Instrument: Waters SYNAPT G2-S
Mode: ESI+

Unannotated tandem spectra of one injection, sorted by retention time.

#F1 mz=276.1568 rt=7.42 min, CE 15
mass:
128.0623,130.0491,136.9725,145.0516,157.1087,170.0264,173.0488,176.0010,189.0708,201.0463,202.0523,265.0846
int:
86,62,49,41,40,50,137,49,75,999,73,50

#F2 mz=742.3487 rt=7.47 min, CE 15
mass:
125.0705,127.0902,143.0813,185.0863,209.0913,231.1252,414.7181,500.2688,520.2786,522.5601,582.9677,623.9446,637.3025,661.9921,678.6556,685.5355,717.6867,717.7535,725.7390,726.4935,737.4761,742.3436
int:
497,307,288,294,386,645,326,297,297,288,307,364,294,702,516,414,421,329,357,354,332,999

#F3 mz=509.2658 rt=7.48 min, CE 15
mass:
105.0666,110.0726,119.0503,120.0795,129.1013,136.0589,136.0752,156.0662,169.0973,185.0883,195.0776,201.9967,320.1574,335.1306,352.1922,364.1786,374.2230,400.1671,406.7411,421.2373,423.2328,499.0276
int:
181,300,350,573,999,165,235,147,240,170,206,142,145,172,147,183,174,174,145,237,262,346

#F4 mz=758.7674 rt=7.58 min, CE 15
mass:
129.0656,129.1013,141.1024,157.0978,170.0580,199.0705,201.1238,227.0668,253.1000,288.1187,316.1126,645.8668,682.0099,687.5919,692.3028,697.8019,711.3608,730.4041,739.5408,747.7698,753.0023,753.7684
int:
646,750,524,402,416,379,383,462,398,730,999,340,375,488,340,371,375,359,472,453,367,351

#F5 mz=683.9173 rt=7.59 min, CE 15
mass:
126.0565,129.0652,129.1024,226.1162,226.1220,240.1376,284.1807,625.0841,648.8275,652.5361,655.5329,655.7416,655.7592,656.1539,658.8211,658.8363,665.9924,673.6229,676.6290,677.1385,677.5497,677.6282
int:
129,142,999,187,176,146,148,128,132,151,136,320,134,258,235,268,132,130,129,280,168,157

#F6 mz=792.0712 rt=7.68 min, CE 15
mass:
129.1026,213.0840,226.1168,240.1369,719.0491,722.8696,723.3605,745.8871,763.2062,773.8887,774.1257,775.9029,788.5593,789.0690,789.2185,789.2435,789.3914,789.4139,789.8971,790.3744,792.0637,792.0784
int:
703,124,245,165,145,238,174,229,141,151,144,129,143,132,122,168,231,141,125,130,999,539

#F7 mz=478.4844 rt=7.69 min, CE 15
mass:
104.0547,110.0718,120.0770,120.0814,129.0991,129.1046,139.0885,155.0815,170.0627,184.1124,192.1154,209.0935,213.0896,216.1342,228.1395,231.0414,234.1464,239.1361,240.8819,297.0972,357.2274,409.1903
int:
315,274,188,278,307,999,191,408,333,202,253,187,211,283,199,266,241,199,214,214,208,196

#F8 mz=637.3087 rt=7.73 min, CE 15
mass:
110.0713,120.0807,129.0992,129.1041,166.0998,171.0780,198.1264,199.1057,226.1191,341.1483,384.2239,445.2556,503.2694,508.7116,530.2904,535.1930,581.5911,594.2267,602.3305,608.3248,611.9721,617.1894
int:
999,832,633,994,570,610,963,585,852,551,877,604,533,610,578,751,572,629,681,591,546,597

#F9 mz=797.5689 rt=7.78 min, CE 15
mass:
129.1013,213.0837,226.1186,394.2570,433.2044,682.9355,737.0607,753.3154,770.7247,783.8907,784.0631,785.7289,788.5491,788.7156,788.7333,788.8995,789.0663,794.5520,794.7380,794.9015,795.2255,797.5635
int:
632,358,518,331,608,310,334,400,315,406,642,372,650,444,985,903,999,366,362,631,630,932

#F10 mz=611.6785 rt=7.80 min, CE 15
mass:
120.0803,129.1018,130.0491,130.1069,136.0753,137.0753,200.1406,226.1183,240.1320,266.1505,290.1465,463.2960,466.2625,508.6082,534.7686,548.9496,556.3162,576.6893,583.2737,593.3020,595.2789,596.7482
int:
287,999,191,210,285,189,185,259,220,189,185,229,222,202,189,212,245,193,218,236,204,191

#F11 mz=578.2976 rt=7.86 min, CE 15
mass:
102.0569,112.0758,120.0791,129.0690,129.1023,130.1068,139.0866,141.1022,163.0863,167.0804,187.1445,195.0770,198.1238,209.0920,213.0874,222.1224,226.1157,240.1335,244.1296,258.1486,526.6135
int:
49,59,55,45,999,42,71,46,42,41,60,67,56,79,167,87,125,178,44,42,48

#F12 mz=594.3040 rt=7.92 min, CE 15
mass:
120.0792,129.1025,167.2014,168.1146,184.1091,185.0925,195.1095,207.1147,209.0878,209.0928,212.1028,213.0875,222.1214,226.1152,226.1217,240.1359,403.2266,540.1135,565.8273,581.1075,585.2499,589.2960
int:
82,999,74,72,93,173,86,136,79,80,85,266,133,197,109,126,74,78,79,91,151,82

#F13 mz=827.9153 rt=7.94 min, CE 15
mass:
129.1020,213.0848,240.1343,619.6476,653.8496,654.3460,711.0625,713.1074,714.8790,749.5834,772.0624,773.8957,787.4057,791.3882,793.9796,800.2404,807.4095,815.5941,818.1789,822.3716,825.6302,827.9123
int:
430,174,225,168,179,235,185,185,164,172,249,351,262,178,182,167,168,170,174,197,194,999

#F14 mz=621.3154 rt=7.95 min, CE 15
mass:
129.1032,136.0792,162.0950,167.0801,168.1231,185.1280,195.0746,212.1031,231.0966,244.1225,280.1311,312.8825,448.2240,450.1847,526.2668,541.0568,599.7911,609.7892,612.2871,613.7931,618.8636,621.3090
int:
999,343,362,348,290,261,293,297,285,333,491,300,261,264,268,264,304,304,402,315,268,343

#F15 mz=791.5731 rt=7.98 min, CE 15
mass:
102.0561,110.0730,129.0669,129.1015,208.1084,226.1176,240.1321,245.0746,683.3077,711.3486,728.3138,741.8213,744.2520,759.5578,762.3674,768.3792,769.5713,772.8536,778.0723,784.3671,786.1006,789.9825
int:
283,470,244,999,246,352,310,246,310,312,251,403,255,286,387,284,348,244,341,469,326,403

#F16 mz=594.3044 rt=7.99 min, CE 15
mass:
110.0979,129.1016,130.1058,165.1048,167.0817,167.1215,180.1102,213.0872,226.1136,226.1200,272.1609,394.8144,396.2267,509.2296,516.2392,526.3006,533.6420,569.2595,572.4938,574.2998,575.3931,585.2398
int:
148,999,165,142,148,137,160,202,172,208,157,135,135,186,207,202,137,172,141,164,167,158

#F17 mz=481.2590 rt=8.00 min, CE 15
mass:
120.0801,129.1030,317.1448,472.2864,481.2599
int:
5,6,6,6,999

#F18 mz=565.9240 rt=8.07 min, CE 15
mass:
110.0722,120.0817,129.1011,130.1037,136.0745,152.1056,159.0912,175.1176,181.1007,185.0923,226.1215,244.1291,252.1325,252.9882,295.1968,371.1971,387.1421,402.4829,484.9214,530.0599,536.2748,558.7557
int:
413,492,999,194,312,175,185,333,184,188,222,176,267,193,209,180,212,267,183,294,236,193

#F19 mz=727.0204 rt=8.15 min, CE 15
mass:
110.0723,115.0855,136.0749,203.1468,397.1351,472.1705,517.3512,566.6359,582.2103,625.9149,636.1259,655.3364,655.7260,655.9355,661.3346,666.6373,667.2794,696.3250,716.3860,719.3236,720.2067,720.3105
int:
736,656,980,627,674,818,568,585,833,562,727,816,999,585,798,674,875,614,668,635,698,668

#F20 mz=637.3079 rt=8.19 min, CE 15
mass:
120.0814,129.1017,185.0903,213.0821,226.1176,247.0772,486.7076,493.7878,564.6718,607.6234,609.7540,612.7800,617.0463,624.3328,626.0513,627.2668,631.6266,631.8507,631.9618,632.3065,634.7657,637.3072
int:
119,588,117,67,201,65,68,78,83,68,70,81,70,75,85,69,78,67,105,126,86,999

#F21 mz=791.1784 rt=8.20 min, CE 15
mass:
102.0573,129.1020,141.0654,155.0831,227.0678,316.1096,586.3079,624.8881,694.7907,699.6785,700.2411,704.7071,712.3437,741.1571,745.3857,745.8810,751.3815,782.6316,784.3814,784.6456,786.8972,789.0556
int:
554,744,559,635,844,999,549,716,559,613,668,657,641,776,678,559,706,613,689,613,795,687

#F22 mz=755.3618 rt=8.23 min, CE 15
mass:
102.0577,110.0715,129.1037,136.0626,141.1015,227.0692,245.0790,316.1170,382.2173,387.1483,504.0592,560.6100,697.6362,700.3337,700.9957,706.6098,723.0539,730.8667,734.8444,739.8425,747.1290,755.3622
int:
547,477,877,427,475,473,422,450,415,999,459,459,563,475,427,435,627,579,438,419,451,803

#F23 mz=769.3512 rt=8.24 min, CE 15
mass:
110.0716,130.0495,171.1120,220.0909,306.1789,628.6519,645.3141,648.1830,664.1486,666.3237,683.3397,689.5939,699.3965,702.0695,729.3393,739.8405,749.1696,752.3591,761.3709,762.6182,765.1537,769.3583
int:
685,567,522,405,410,414,424,759,405,433,391,591,487,647,405,461,461,638,624,619,428,999

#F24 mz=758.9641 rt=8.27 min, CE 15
mass:
129.1023,133.0611,159.0784,169.0985,184.0649,189.0869,199.0687,205.0974,227.0657,245.0804,316.1131,658.6222,668.0588,683.3165,695.0265,698.3094,708.6799,731.6038,731.9789,738.0322,738.5984,757.3984
int:
658,389,387,267,272,286,282,272,999,302,682,436,256,264,356,233,235,378,251,406,284,280

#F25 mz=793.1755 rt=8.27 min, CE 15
mass:
120.0811,129.1022,173.0543,227.0680,286.0968,316.1116,409.2170,583.2822,686.6214,738.7055,739.3730,746.8685,760.8389,761.3911,774.7399,779.0652,780.3467,783.3700,788.9297,789.3966,790.4160,791.5468
int:
598,490,458,630,392,498,396,489,488,447,607,435,999,435,462,635,431,593,482,376,388,396

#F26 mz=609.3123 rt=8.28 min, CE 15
mass:
110.0709,120.0835,129.1035,136.0766,141.1035,159.0950,267.1167,401.7740,427.1613,447.2294,449.6829,484.9213,488.5696,502.2553,535.1699,547.2706,565.2490,574.0703,590.9643,592.1025,602.3125,609.3038
int:
581,446,968,944,503,410,342,435,503,626,445,391,367,472,376,381,367,440,347,743,659,999

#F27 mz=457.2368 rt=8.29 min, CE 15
mass:
110.0726,119.0505,120.0805,127.0857,129.1028,132.1050,134.0740,136.0721,136.0761,159.1121,174.1072,207.1527,244.0936,250.8827,298.2611,314.8697,344.6776,360.2166,392.0892,405.1174,434.2163,444.7420
int:
985,554,999,740,696,431,510,434,928,417,546,510,417,467,439,439,518,489,510,503,496,424

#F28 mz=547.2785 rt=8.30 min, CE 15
mass:
120.0819,129.0037,129.1013,171.1133,174.9754,183.1487,185.0914,214.1263,217.0581,300.1671,332.1651,352.1748,370.8452,391.2052,451.1952,465.9455,495.2207,502.7611,515.6060,517.7726,533.2736,540.5974
int:
999,366,809,393,453,873,613,400,733,386,402,373,366,386,360,360,399,420,400,360,513,913

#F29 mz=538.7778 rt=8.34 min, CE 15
mass:
120.0830,129.1033,130.0666,130.0856,130.1046,139.0836,185.0952,199.0708,222.1213,226.1167,266.1900,350.1689,380.1392,415.1565,415.4747,431.2273,456.2796,482.6767,509.2148,512.2328,525.4886,532.8094
int:
243,999,94,165,130,141,95,89,146,179,153,95,118,255,123,118,101,106,113,129,102,94

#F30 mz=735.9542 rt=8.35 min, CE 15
mass:
129.1030,187.1097,560.2516,649.3212,654.6891,662.0389,665.6657,669.2372,673.1165,676.1355,682.7784,698.8990,708.3560,708.4193,714.4291,715.0661,718.9132,719.4703,722.3449,726.9053,729.3442,729.7634
int:
999,343,354,357,350,346,607,335,434,390,368,360,364,371,386,397,581,486,651,430,552,401

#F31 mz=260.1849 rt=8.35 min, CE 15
mass:
104.0490,114.9617,128.0481,129.0791,144.1005,151.9229,152.0432,155.0550,173.1024,175.0375,176.9226,187.9184,200.9203,200.9293,202.0699,214.1058,218.1572,222.9903,223.2170,226.0822,239.0067,260.1844
int:
274,225,197,725,500,260,160,169,260,190,239,218,209,242,274,380,415,169,232,162,190,999

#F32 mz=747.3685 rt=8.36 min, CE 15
mass:
120.0821,129.1006,141.1029,276.0952,567.8009,631.3745,632.0483,633.3458,637.3597,640.3391,641.4549,661.3951,663.6964,666.6763,667.9968,702.5680,703.1974,711.2918,730.4862,732.3397,737.3610,747.3660
int:
452,335,240,246,418,283,258,258,246,289,246,281,343,295,269,338,240,268,324,263,441,999

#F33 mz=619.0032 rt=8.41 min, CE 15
mass:
110.0709,129.1032,174.1296,193.9897,195.0775,213.0878,331.8875,341.1450,528.2535,536.8626,577.2717,581.9845,593.5781,605.3273,605.7554,609.1306,613.3152,613.3345,613.6570,614.0007,616.8442,619.0027
int:
176,246,113,177,112,137,120,93,114,111,93,132,172,111,135,96,143,178,109,98,99,999

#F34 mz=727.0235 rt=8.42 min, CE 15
mass:
114.0546,127.0862,129.1038,155.0818,157.0965,172.1085,203.0661,231.0635,316.1161,331.1811,344.1072,415.1500,472.1660,491.7205,598.3235,620.8385,686.1298,696.8632,710.8571,717.3931,721.3487,723.3652
int:
901,504,483,759,392,375,683,662,378,368,497,462,999,399,431,406,357,599,368,543,387,399

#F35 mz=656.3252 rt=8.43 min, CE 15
mass:
112.0873,120.0804,129.1013,137.0774,226.1177,283.1398,382.1494,400.2220,479.7605,508.8992,567.6247,576.6093,584.8266,600.2994,606.3240,616.6559,617.9384,627.3425,640.7226,644.9799,647.3045,647.3155
int:
599,896,910,688,666,741,614,688,792,629,681,999,607,608,777,836,755,629,807,874,607,644

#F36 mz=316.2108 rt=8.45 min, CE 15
mass:
122.0509,137.0950,144.1016,155.1058,158.0862,159.0894,159.1170,173.8766,184.0909,187.0467,188.8766,213.8750,213.8835,217.0723,242.8742,258.8956,264.1345,288.7881,301.0266,314.6896,316.2079,316.2149
int:
91,123,211,140,103,94,100,100,120,91,83,86,103,111,126,160,157,157,123,103,999,596

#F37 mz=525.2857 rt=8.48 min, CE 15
mass:
525.2860
int:
999

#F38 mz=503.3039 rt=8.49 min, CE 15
mass:
107.0697,115.0860,120.0820,129.1045,152.0004,167.0619,187.1479,204.9866,205.0210,205.0661,212.1355,235.1237,236.1038,258.1123,283.2808,309.0754,312.0589,329.8240,384.2421,490.3218,491.2324,498.9450
int:
179,212,558,999,222,259,175,226,215,193,211,204,171,248,226,248,171,262,179,193,186,171

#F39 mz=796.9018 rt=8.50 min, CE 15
mass:
120.0806,129.1039,184.1070,441.1723,459.1827,488.2445,505.2734,506.2802,545.7389,673.3604,723.9712,769.3415,770.6696,774.3781,778.8729,779.3987,781.3812,781.7255,782.3867,788.3895,793.3668,796.9017
int:
81,105,33,32,50,38,126,55,33,60,34,33,33,35,33,38,47,54,39,32,36,999

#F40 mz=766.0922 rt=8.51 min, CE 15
mass:
101.0705,110.0714,129.1015,195.1133,608.5960,654.3332,675.9775,709.8622,718.3351,731.3917,733.5913,738.4189,738.9141,738.9255,739.3705,752.7730,754.3505,756.3490,762.6146,763.9366,766.0813,766.1006
int:
233,190,286,257,229,202,196,222,246,207,220,320,246,222,214,244,220,202,285,227,999,399

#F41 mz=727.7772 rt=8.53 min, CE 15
mass:
114.0553,120.0810,129.1021,147.0751,155.0821,164.8743,169.1337,184.0740,195.1137,203.0982,226.1555,508.7713,611.1448,625.0311,676.3658,713.3671,714.8691,718.8174,719.3141,723.1355,724.6932,725.1243
int:
332,706,999,453,350,317,350,357,540,330,442,367,414,332,357,431,332,346,706,453,421,324

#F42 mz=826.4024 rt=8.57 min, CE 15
mass:
129.1006,256.1733,544.2607,585.2977,608.8317,653.8414,735.9341,745.2968,762.6449,770.6745,778.5836,779.0766,797.8063,803.0666,811.8788,812.3838,812.5912,814.1744,817.2818,817.4894,818.8666,826.4119
int:
999,722,612,734,752,976,716,612,570,760,618,631,767,691,795,631,843,685,752,806,588,696

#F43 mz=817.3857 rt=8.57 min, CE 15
mass:
130.0502,133.0619,199.1050,681.8450,683.3356,756.0571,756.2398,756.3600,756.3775,756.3979,756.6994,756.7244,758.3536,760.5707,767.6568,780.3832,797.8256,804.4131,807.3041,807.6685,810.0280,817.3782
int:
261,317,459,259,236,263,250,232,822,259,999,762,276,335,240,440,279,245,275,231,272,555

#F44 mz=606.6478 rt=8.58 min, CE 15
mass:
110.0732,120.0804,125.0699,129.1024,136.0637,136.0766,169.0974,185.0942,195.0889,199.0692,226.1534,256.0813,293.1349,328.1909,362.7498,414.6569,479.7149,499.1495,511.2933,558.7455,560.8446,606.6467
int:
999,685,450,600,490,430,504,548,450,398,483,444,470,692,803,385,411,392,542,405,705,490

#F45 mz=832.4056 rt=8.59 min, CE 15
mass:
129.1030,226.1188,285.1328,556.2526,725.5953,740.6284,746.5615,756.8496,774.3871,775.3760,780.3300,786.8953,788.3417,790.6851,794.1107,802.9773,809.9681,820.0244,820.4045,826.0540,828.6062,832.3991
int:
253,188,272,165,205,188,208,167,257,163,250,169,161,296,182,173,206,167,173,214,214,999

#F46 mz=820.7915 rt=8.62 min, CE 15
mass:
136.0757,143.0829,185.0926,256.1308,311.1513,737.1232,756.2926,775.7499,787.9571,790.3679,793.8068,798.1956,798.2143,798.6340,801.0697,806.0996,809.4294,810.2753,813.4252,815.6469,817.8884,818.1085
int:
354,306,999,646,284,306,277,279,284,284,356,301,274,284,523,538,441,336,291,319,283,293

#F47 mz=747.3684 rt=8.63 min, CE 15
mass:
110.0721,116.0720,129.1023,147.0763,243.0978,341.1808,342.1841,522.2334,575.3148,610.7949,623.8451,636.3032,649.0351,671.3370,708.7516,712.1492,712.4904,722.2079,727.7875,734.6364,740.3563,747.3702
int:
270,198,263,224,263,298,204,194,186,193,574,187,202,238,211,216,202,418,213,282,187,999

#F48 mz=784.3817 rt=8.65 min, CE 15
mass:
120.0830,129.1021,136.0627,181.0965,230.1108,348.0715,439.1016,455.2037,650.3095,655.8490,723.8674,727.6992,734.1094,738.9557,747.2679,765.3343,765.3698,766.5007,767.3421,778.6648,781.3071,784.3745
int:
401,575,663,386,382,405,999,764,401,394,502,417,386,390,401,390,558,509,749,444,386,858

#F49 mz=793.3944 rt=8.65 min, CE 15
mass:
136.0745,155.0809,519.8784,584.7671,636.3291,668.3124,680.3232,711.7731,717.7275,718.0258,751.0878,751.5472,752.3111,758.8474,760.5605,768.6558,768.6927,773.0762,777.2003,777.3267,782.5900,788.6295
int:
456,787,469,437,534,543,465,502,999,460,506,469,695,437,478,598,944,598,469,445,502,677

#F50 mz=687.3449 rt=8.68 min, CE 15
mass:
102.0555,104.0517,104.0554,110.0730,129.1034,140.0826,146.0615,174.0569,175.1183,212.1422,255.1448,271.1028,272.1702,303.0966,385.2534,385.2629,645.0923,666.3293,680.4813,681.3394,685.1809,687.3456
int:
56,38,17,26,25,36,28,45,28,19,117,17,57,37,54,20,24,23,41,17,17,999

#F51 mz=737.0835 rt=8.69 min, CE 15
mass:
110.0697,115.0848,120.0799,129.1010,226.1213,460.7715,519.6798,531.9465,596.3385,629.8500,650.3221,693.3130,694.8895,694.9006,695.4023,695.8988,695.9270,696.4041,724.8221,729.3325,733.9373,737.0792
int:
59,62,66,197,125,68,75,61,114,78,59,60,171,81,124,63,66,120,83,60,119,999

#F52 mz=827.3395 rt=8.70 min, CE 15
mass:
116.0907,126.0546,127.0885,432.1770,482.2051,562.2802,572.8961,634.2537,659.5927,671.8051,719.0309,741.7268,765.0670,791.7158,795.3678,795.3813,796.3651,798.3622,799.5112,813.3470,817.5331,820.3943
int:
366,435,379,503,348,514,523,358,344,369,369,492,384,511,999,651,567,377,409,633,384,467

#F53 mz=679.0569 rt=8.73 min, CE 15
mass:
115.0872,120.0809,121.0840,129.0646,141.1040,183.1470,197.1318,205.0963,226.1174,436.9418,566.2573,582.1176,589.5288,601.0871,602.6403,621.8921,649.2849,657.7424,666.2935,669.7418,673.3401,674.3369
int:
479,999,409,425,636,398,407,749,380,574,382,452,484,448,439,393,505,443,393,457,534,411

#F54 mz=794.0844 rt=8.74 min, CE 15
mass:
126.0549,129.0659,129.1014,155.0816,157.0973,167.0784,547.3144,577.2774,680.9792,689.8964,694.1043,698.0562,737.5854,760.3627,764.7159,768.6084,772.1655,773.3745,778.3640,780.7863,788.7168,790.9910
int:
670,596,650,623,616,806,630,569,596,560,569,745,900,569,582,589,650,617,999,618,729,623

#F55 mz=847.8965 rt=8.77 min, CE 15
mass:
129.1022,136.0756,226.1194,666.3491,685.3386,692.3141,720.3288,787.1680,804.8657,818.0778,818.1803,824.4089,827.1513,834.3997,837.0452,838.3835,839.1506,839.3990,841.3878,841.4617,847.8881,847.9050
int:
245,65,93,66,81,67,126,75,68,67,69,124,136,89,66,66,103,73,97,67,999,585

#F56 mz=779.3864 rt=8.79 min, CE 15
mass:
377.2149,423.2194,490.2968,491.3022,536.3004,619.3312,619.3438,620.3409,647.3206,647.3378,648.3398,664.3476,665.3466,667.3515,690.3715,690.3867,691.3785,762.3619,763.3623,763.3796,764.3555,779.3860
int:
33,35,125,44,44,91,172,73,35,80,34,23,119,28,105,61,40,292,102,27,29,999

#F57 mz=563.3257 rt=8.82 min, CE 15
mass:
110.0715,120.0805,129.1032,141.1019,154.9052,155.0813,169.1336,227.1021,259.1286,373.2246,385.2292,392.7271,414.6867,458.9147,497.9578,521.8687,522.2681,530.3004,530.3101,530.6400,546.2805,556.2804
int:
575,441,847,484,422,471,999,937,407,490,392,407,392,667,544,476,480,489,404,701,407,402

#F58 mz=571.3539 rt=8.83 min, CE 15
mass:
120.0813,126.0549,167.1174,173.0937,204.0770,214.1084,227.1361,227.1750,227.1822,283.1418,335.8343,367.1662,397.1219,468.0230,479.2246,488.2627,490.5943,537.6333,548.1845,568.9813,571.3458,571.3622
int:
108,114,81,132,75,111,167,125,85,70,71,71,69,93,134,80,80,106,75,79,999,592

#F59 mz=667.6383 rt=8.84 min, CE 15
mass:
110.0721,120.0785,130.0495,136.0760,170.0456,195.8322,361.1903,447.7189,457.2409,473.7036,496.2001,611.5953,619.6155,628.5477,635.9225,637.8222,637.9137,646.3181,648.8336,654.7251,655.1519,660.3140
int:
919,517,439,773,548,477,466,548,461,450,466,444,466,576,472,565,675,559,548,455,762,999

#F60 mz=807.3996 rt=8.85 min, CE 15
mass:
110.0725,183.1470,250.0935,461.0850,557.5307,655.7672,662.6659,690.3566,734.0873,748.3098,759.2158,777.3396,778.8307,781.9034,787.3821,788.7009,792.4026,793.2064,793.5911,796.6533,803.6134,804.3575
int:
634,629,562,980,481,491,495,559,513,476,777,481,583,823,486,495,587,652,541,999,490,791

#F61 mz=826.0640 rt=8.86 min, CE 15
mass:
110.0718,115.0871,169.1324,388.2129,553.0454,571.2863,575.3174,606.9637,615.7969,671.0159,759.3679,765.0579,775.5492,785.0777,789.5743,793.0878,793.1647,793.6357,799.7354,815.7952,820.4163,822.0579
int:
523,423,724,419,423,414,523,441,414,493,594,532,497,999,558,489,497,441,417,502,493,438

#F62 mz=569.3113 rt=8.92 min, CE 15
mass:
569.3116
int:
999

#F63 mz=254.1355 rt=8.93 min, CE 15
mass:
117.0013,128.0618,133.1028,139.0579,139.8612,146.1009,154.9866,155.8571,166.9268,169.0260,172.8606,173.8716,174.0909,179.1047,180.9184,196.9355,197.9405,198.9285,198.9361,241.0871,244.0073,254.1363
int:
62,60,67,65,77,111,70,62,72,72,76,99,458,368,67,201,76,209,58,58,129,999
